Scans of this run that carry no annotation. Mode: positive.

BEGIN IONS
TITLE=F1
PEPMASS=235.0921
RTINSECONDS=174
129.9781 8
133.9750 13
145.0163 13
152.9795 10
164.9834 12
177.0199 12
193.0131 8
219.0977 11
229.9891 6
235.0942 100
END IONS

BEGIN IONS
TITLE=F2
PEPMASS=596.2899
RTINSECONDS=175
86.0958 19
110.0718 13
126.0563 14
143.1158 28
155.0832 29
213.0811 14
217.0318 11
225.0983 10
263.1373 14
301.1323 13
539.5892 74
539.9212 100
540.2635 26
540.5923 54
END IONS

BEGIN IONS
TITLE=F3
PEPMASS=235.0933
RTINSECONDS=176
91.9460 13
100.0931 23
125.0303 12
134.0950 14
150.9934 16
151.9801 12
162.0079 11
163.1188 11
175.8669 16
177.0594 15
188.0834 17
212.1334 18
229.9731 15
235.0946 100
END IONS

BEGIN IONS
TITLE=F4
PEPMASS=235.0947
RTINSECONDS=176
123.0397 8
125.0283 11
135.0437 14
162.1010 8
165.9692 9
173.9398 9
175.9533 8
193.0040 8
206.9852 8
210.9575 13
211.1271 12
218.1125 8
225.0389 8
235.0946 100
END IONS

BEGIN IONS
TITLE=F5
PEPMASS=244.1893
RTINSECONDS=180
110.9775 16
113.0124 15
118.9456 14
124.0881 13
146.9871 13
153.0514 14
156.1359 13
169.0232 18
169.0894 13
198.1854 100
199.1890 27
211.1370 13
223.0386 17
244.1913 55
END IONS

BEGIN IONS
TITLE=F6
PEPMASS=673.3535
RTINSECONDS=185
86.0943 56
129.0984 51
183.1483 46
205.1024 41
206.0936 42
257.1417 40
355.1914 42
388.9349 58
393.1019 37
453.2214 39
502.7887 41
646.3583 55
663.9024 45
673.3633 100
END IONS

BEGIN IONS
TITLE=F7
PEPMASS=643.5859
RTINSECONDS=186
110.0679 25
155.0842 19
176.0754 18
213.0916 19
213.1564 30
214.1624 18
225.0980 28
263.1397 23
281.2237 26
312.9376 18
378.7369 20
539.5895 66
539.9254 100
540.2595 32
END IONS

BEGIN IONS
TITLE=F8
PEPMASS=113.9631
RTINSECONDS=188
84.0814 11
86.0229 14
90.9465 36
91.0225 11
113.9643 100
END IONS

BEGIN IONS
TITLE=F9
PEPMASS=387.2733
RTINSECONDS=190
178.1194 10
205.1317 100
206.1332 15
223.1393 5
END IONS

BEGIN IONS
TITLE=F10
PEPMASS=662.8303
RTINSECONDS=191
86.0951 72
155.0820 40
156.0798 48
197.1288 27
271.1063 34
310.1406 23
367.2370 33
368.1551 71
368.2460 21
388.6832 25
395.2275 27
465.7207 100
466.2218 77
466.7213 58
END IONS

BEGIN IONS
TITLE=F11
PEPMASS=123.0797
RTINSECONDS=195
79.0401 13
113.9659 18
117.9565 13
123.0798 100
END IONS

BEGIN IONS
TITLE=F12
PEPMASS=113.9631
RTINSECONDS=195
87.9055 10
90.9482 9
113.9626 100
END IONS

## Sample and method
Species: Homo sapiens
Acquired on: maXis 4G
Study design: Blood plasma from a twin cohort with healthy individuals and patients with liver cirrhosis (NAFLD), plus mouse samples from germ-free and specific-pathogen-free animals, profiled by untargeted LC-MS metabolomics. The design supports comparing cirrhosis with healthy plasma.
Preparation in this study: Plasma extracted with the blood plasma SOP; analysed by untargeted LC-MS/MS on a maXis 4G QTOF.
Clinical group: healthy
Material: blood plasma
Study: Nobel twin study blood plasma
Keywords: blood, serum, twins, NAFLD, Cirrhosis
